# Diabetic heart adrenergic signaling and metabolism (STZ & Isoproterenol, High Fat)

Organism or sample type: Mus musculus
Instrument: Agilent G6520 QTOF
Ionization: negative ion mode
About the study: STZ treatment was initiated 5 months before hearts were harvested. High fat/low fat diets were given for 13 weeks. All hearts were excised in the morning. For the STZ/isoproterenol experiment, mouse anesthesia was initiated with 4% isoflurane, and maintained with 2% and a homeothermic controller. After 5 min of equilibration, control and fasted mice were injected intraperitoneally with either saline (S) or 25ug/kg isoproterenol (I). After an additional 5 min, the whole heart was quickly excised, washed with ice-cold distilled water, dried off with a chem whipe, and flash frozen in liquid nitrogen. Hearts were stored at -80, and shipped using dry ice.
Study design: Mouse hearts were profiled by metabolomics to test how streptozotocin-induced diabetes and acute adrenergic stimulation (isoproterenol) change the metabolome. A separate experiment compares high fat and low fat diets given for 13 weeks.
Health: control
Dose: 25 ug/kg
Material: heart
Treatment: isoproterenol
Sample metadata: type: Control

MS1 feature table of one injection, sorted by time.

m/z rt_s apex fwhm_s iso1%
761.503 354 1.8e3 11 -
393.355 354 1.4e3 47 -
721.450 354 1.4e3 19 -
349.106 355 1.2e3 50 -
1121.980 355 9.4e2 196 -
919.592 356 1.2e3 69 -
1048.599 356 9.6e2 36 -
806.205 356 9.0e2 19 -
201.027 356 7.9e2 28 -
188.126 357 1.6e3 20 -
762.523 357 9.2e2 46 -
254.062 358 1.5e3 34 -
176.033 359 1.1e3 9 -
716.495 359 7.9e2 43 -
222.084 360 1.6e3 18 -
160.088 361 1.9e3 40 -
894.558 361 1.3e3 36 -
204.029 361 8.3e2 17 -
57.030 362 9.4e2 26 -
239.063 363 2.6e3 63 -
518.261 363 7.9e2 43 -
198.060 364 2.4e3 64 -
947.574 364 9.6e2 32 47
465.136 365 1.4e3 9 -
154.937 365 1.2e3 47 -
359.101 365 8.8e2 13 -
893.557 366 2.8e3 37 -
777.515 366 1.2e3 9 -
168.011 366 1.1e3 13 -
695.442 366 1.0e3 22 -
991.916 366 9.0e2 217 -
217.016 367 1.0e3 24 -
466.139 367 1.0e3 6 -
101.017 368 2.0e3 42 -
221.060 368 1.2e3 27 -
171.126 368 1.2e3 37 -
155.097 368 1.1e3 20 -
284.253 369 1.5e3 50 -
269.068 369 1.1e3 9 -
763.533 369 9.4e2 10 -
180.051 370 1.3e3 19 -
249.132 371 2.7e3 41 -
311.208 371 1.5e3 14 -
262.114 371 1.2e3 11 -
680.589 371 1.2e3 119 -
876.534 371 8.7e2 12 -
262.116 372 1.3e3 28 -
695.435 372 8.9e2 6 -
882.521 373 1.3e3 28 -
110.968 374 1.6e3 17 -
368.344 374 1.5e3 47 -
753.447 375 9.8e2 31 58
854.524 375 9.0e2 13 -
730.471 375 8.8e2 16 -
241.202 375 8.3e2 17 -
721.456 376 2.2e3 52 60
870.553 377 2.1e3 49 -
159.092 377 1.3e3 20 -
781.521 377 8.9e2 58 55
197.065 378 8.1e2 13 -
877.563 379 1.3e3 53 -
895.578 379 1.3e3 44 -
221.108 379 1.3e3 15 -
391.270 380 8.4e2 25 -
813.512 381 1.1e3 25 -
185.105 381 1.1e3 11 -
465.138 381 1.0e3 9 -
222.090 381 7.9e2 9 -
538.168 382 1.4e3 58 -
309.261 382 1.3e3 46 32
176.035 382 1.2e3 65 -
737.493 382 8.6e2 10 -
825.511 383 2.8e3 48 -
277.201 383 1.2e3 37 -
839.525 383 9.6e2 36 -
729.462 383 8.9e2 56 -
871.559 383 8.7e2 27 -
222.087 383 8.4e2 16 -
173.081 384 2.1e3 16 -
780.520 384 1.8e3 57 -
465.145 384 1.1e3 17 -
695.440 384 1.1e3 22 53
221.104 384 8.7e2 4 -
254.061 385 1.1e3 17 -
316.100 385 9.5e2 22 -
381.080 385 9.4e2 52 -
343.107 386 2.6e3 70 -
157.112 386 1.3e3 35 -
284.249 386 9.6e2 13 -
764.505 386 8.0e2 16 -
887.589 387 1.5e3 62 -
744.505 387 1.4e3 22 -
243.034 388 1.6e3 27 -
170.995 388 9.3e2 41 -
173.083 389 2.0e3 69 -
812.502 391 2.1e3 53 56
751.504 391 1.3e3 30 -
378.072 392 2.0e3 58 -
874.561 392 1.5e3 51 -
733.469 392 1.2e3 39 60
325.014 392 8.4e2 31 -
800.520 392 8.0e2 28 -
247.029 392 7.9e2 14 -
137.016 393 9.0e2 7 -
221.057 394 1.2e3 12 -
814.516 394 1.2e3 12 -
658.547 394 9.6e2 66 -
137.014 394 9.0e2 14 -
827.520 396 2.4e3 85 -
92.921 396 9.9e2 65 -
316.102 396 9.8e2 15 -
391.271 396 9.4e2 9 -
858.511 397 1.4e3 51 -
730.455 397 1.4e3 49 -
875.562 397 8.7e2 22 -
693.420 397 8.2e2 47 -
125.009 397 7.9e2 22 -
796.507 398 1.4e3 68 -
671.439 399 1.8e3 68 -
171.092 399 1.6e3 29 -
757.521 399 1.4e3 63 -
806.523 399 9.9e2 8 60
391.266 399 9.3e2 7 -
736.466 399 7.9e2 8 -
876.553 400 1.4e3 36 -
221.060 401 9.6e2 23 -
872.588 401 9.0e2 49 51
852.541 402 4.1e3 64 -
806.530 402 8.8e2 7 -
380.072 402 8.3e2 17 -
814.508 403 1.1e3 5 -
782.527 403 1.0e3 9 -
672.442 403 8.6e2 45 29
697.452 404 3.7e3 66 -
795.502 404 3.7e3 57 -
888.588 404 1.0e3 59 -
642.530 404 9.7e2 103 -
880.546 405 1.9e3 58 -
871.572 405 1.2e3 45 -
699.461 406 1.1e3 72 -
268.061 406 7.9e2 7 -
846.580 407 3.2e3 138 -
171.124 407 9.2e2 39 -
756.520 408 2.9e3 65 -
780.516 408 1.1e3 83 -
221.056 408 9.2e2 8 -
855.510 409 1.3e3 43 -
698.457 410 2.5e3 64 -
258.906 410 1.0e3 11 -
736.459 410 8.4e2 49 -
731.464 410 7.9e2 33 -
878.557 411 3.3e3 51 -
907.511 411 8.9e2 12 -
723.468 412 1.3e3 85 -
442.114 412 8.3e2 70 -
465.136 413 9.7e2 17 -
331.247 413 9.2e2 36 -
854.526 414 2.6e3 63 -
856.515 414 1.3e3 38 -
328.219 414 1.3e3 59 -
726.477 414 1.1e3 65 -
645.276 415 2.5e3 31 -
800.509 415 1.5e3 91 55
198.060 415 7.9e2 27 -
853.543 416 2.1e3 69 -
407.140 416 1.0e3 9 -
316.100 416 8.4e2 18 -
242.067 417 2.0e3 77 -
879.564 417 1.8e3 56 -
359.101 418 9.4e2 42 -
724.474 418 8.6e2 31 -
828.522 419 2.0e3 98 -
814.515 419 1.2e3 46 57
289.041 419 8.0e2 8 -
129.082 420 1.9e3 22 -
646.279 420 9.5e2 31 -
749.455 421 9.9e2 33 -
872.594 421 9.5e2 27 65
727.490 421 8.9e2 47 -
163.029 421 8.8e2 41 -
683.563 422 8.6e2 40 -
802.523 423 1.4e3 93 -
170.996 423 1.0e3 37 -
145.077 424 3.6e3 17 -
644.266 424 2.0e3 27 -
247.031 424 1.0e3 93 -
407.141 424 9.6e2 7 -
738.476 425 1.2e3 56 56
822.525 426 3.4e3 63 -
791.511 426 9.8e2 20 -
224.078 426 8.5e2 18 -
211.068 427 2.1e3 209 -
238.011 427 1.6e3 51 -
208.055 427 1.1e3 8 -
329.232 428 1.6e3 13 -
176.033 428 1.4e3 94 -
782.534 428 1.1e3 32 -
829.528 428 9.3e2 22 -
803.527 428 8.8e2 46 -
316.102 428 8.0e2 6 -
